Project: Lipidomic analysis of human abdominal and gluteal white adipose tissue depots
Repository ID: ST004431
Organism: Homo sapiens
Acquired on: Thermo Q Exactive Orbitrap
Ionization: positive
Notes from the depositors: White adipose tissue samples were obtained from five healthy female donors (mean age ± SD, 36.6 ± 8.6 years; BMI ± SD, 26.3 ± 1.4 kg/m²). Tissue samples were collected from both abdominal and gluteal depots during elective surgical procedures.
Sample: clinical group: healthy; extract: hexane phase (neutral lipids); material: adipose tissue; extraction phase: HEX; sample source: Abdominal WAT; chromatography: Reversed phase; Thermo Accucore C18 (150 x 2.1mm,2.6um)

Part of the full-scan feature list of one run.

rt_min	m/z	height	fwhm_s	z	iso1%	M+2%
6.86	509.3249	9.0e5	37	1	30	8
6.86	327.2533	7.7e5	40	1	20	-
6.86	371.1016	1.2e5	45	-	-	-
6.86	561.3387	1.1e5	32	-	-	-
6.86	426.3949	7.9e4	35	-	-	-
6.86	372.0665	5.5e4	27	-	-	-
6.91	502.4110	3.0e5	45	1	33	-
6.91	460.3644	1.2e5	155	-	-	-
6.91	288.2537	6.8e4	264	-	-	-
6.91	273.1851	6.4e4	19	-	-	-
6.91	879.7447	6.0e4	27	-	-	-
6.91	447.4044	5.7e4	13	-	-	-
6.91	353.2684	5.5e4	16	-	-	-
6.95	464.4318	3.3e5	50	1	29	-
6.95	326.3422	3.2e5	58	1	22	-
6.95	612.1648	1.2e5	32	1	56	-
6.95	964.7818	1.1e5	21	1	70	-
6.95	319.2847	7.7e4	240	-	-	-
6.95	300.2172	5.7e4	64	-	-	-
6.95	429.1231	5.4e4	43	-	-	-
7.00	971.7524	1.4e5	40	1	68	-
7.00	294.2408	1.1e5	128	-	-	-
7.00	365.2780	1.0e5	58	-	-	-
7.00	966.7969	9.0e4	37	-	-	-
7.00	949.7700	7.9e4	19	-	-	-
7.00	330.2641	7.5e4	200	-	-	-
7.00	836.7353	5.3e4	24	-	-	-
7.04	776.2331	1.3e6	11	1	70	51
7.04	445.3321	1.9e5	29	-	-	-
7.04	467.3140	1.3e5	27	-	-	-
7.04	618.3493	1.3e5	336	-	-	-
7.04	683.3676	8.1e4	64	-	-	-
7.04	483.8800	6.7e4	19	-	-	-
7.04	628.4993	5.9e4	53	-	-	-
7.04	412.8534	5.3e4	45	-	-	-
7.09	647.4232	1.6e6	11	1	48	-
7.09	710.4916	3.8e5	11	-	-	-
7.09	687.4152	3.2e5	11	-	-	-
7.09	692.5217	3.0e5	11	-	-	-
7.09	340.3579	1.9e5	106	-	-	-
7.09	969.7376	1.3e5	19	1	74	-
7.09	375.8445	8.1e4	299	-	-	-
7.09	448.2926	7.6e4	123	-	-	-
7.09	491.1126	5.8e4	40	-	-	-
7.09	535.9033	4.8e4	27	-	-	-
7.13	568.4583	3.1e5	11	-	-	-
7.13	403.3785	8.9e4	45	-	-	-
7.13	322.1864	6.6e4	179	-	-	-
7.17	420.4054	3.5e5	45	1	29	-
7.17	470.8524	4.8e4	16	-	-	-
7.22	910.7145	1.2e5	32	-	-	-
7.22	429.2610	7.6e4	219	-	-	-
7.22	494.8296	6.4e4	35	-	-	-
7.22	312.2534	6.4e4	269	-	-	-
7.22	558.4737	5.5e4	21	-	-	-
7.26	478.3899	1.1e6	56	1	33	-
7.26	510.3564	3.5e5	24	1	36	-
7.26	289.1801	1.4e5	37	-	-	-
7.26	447.3217	1.2e5	37	-	-	-
7.26	363.1723	6.0e4	27	-	-	-
7.26	285.2063	5.8e4	32	-	-	-
7.26	401.2178	5.6e4	32	-	-	-
7.31	334.8760	1.2e5	433	-	-	-
7.31	931.6430	1.0e5	11	-	-	-
7.31	536.4329	1.0e5	32	-	-	-
7.31	514.3767	7.7e4	232	-	-	-
7.31	404.3011	6.9e4	101	-	-	-
7.31	645.4674	6.8e4	66	-	-	-
7.35	915.6691	1.0e6	19	1	73	22
7.35	537.3139	9.5e5	11	1	36	-
7.35	582.3716	7.0e5	11	1	39	-
7.35	554.3402	4.2e5	11	-	-	-
7.35	366.3734	3.8e5	11	-	-	-
7.35	559.2953	3.7e5	11	-	-	-
7.35	859.6065	2.5e5	21	1	53	-
7.35	482.4217	1.7e5	13	-	-	-
7.35	469.2947	1.4e5	27	-	-	-
7.35	659.5142	6.2e4	32	-	-	-
7.35	295.2119	6.1e4	27	-	-	-
7.35	317.1153	5.0e4	24	-	-	-
7.40	376.3789	1.6e5	48	-	-	-
7.40	359.3525	1.2e5	45	-	-	-
7.44	414.4311	2.6e5	24	1	31	-
7.44	496.5098	7.9e4	45	-	-	-
7.49	469.3649	1.3e6	13	1	36	-
7.49	429.3733	9.9e5	13	1	35	-
7.49	448.3913	4.6e5	11	-	-	-
7.49	482.8557	5.8e4	66	-	-	-
7.53	427.3788	3.4e5	16	-	-	-
7.53	431.3525	2.1e5	19	-	-	-
7.53	444.4057	2.0e5	27	-	-	-
7.53	472.4373	1.6e5	27	-	-	-
7.53	556.3649	1.5e5	27	1	44	-
7.53	277.1287	1.1e5	355	-	-	-
7.53	724.5072	9.1e4	16	-	-	-
7.53	281.1740	6.6e4	206	-	-	-
7.53	767.6601	6.5e4	238	-	-	-
7.57	696.4754	1.2e5	13	-	-	-
7.57	561.3194	7.8e4	24	-	-	-
7.57	514.8777	6.9e4	214	-	-	-
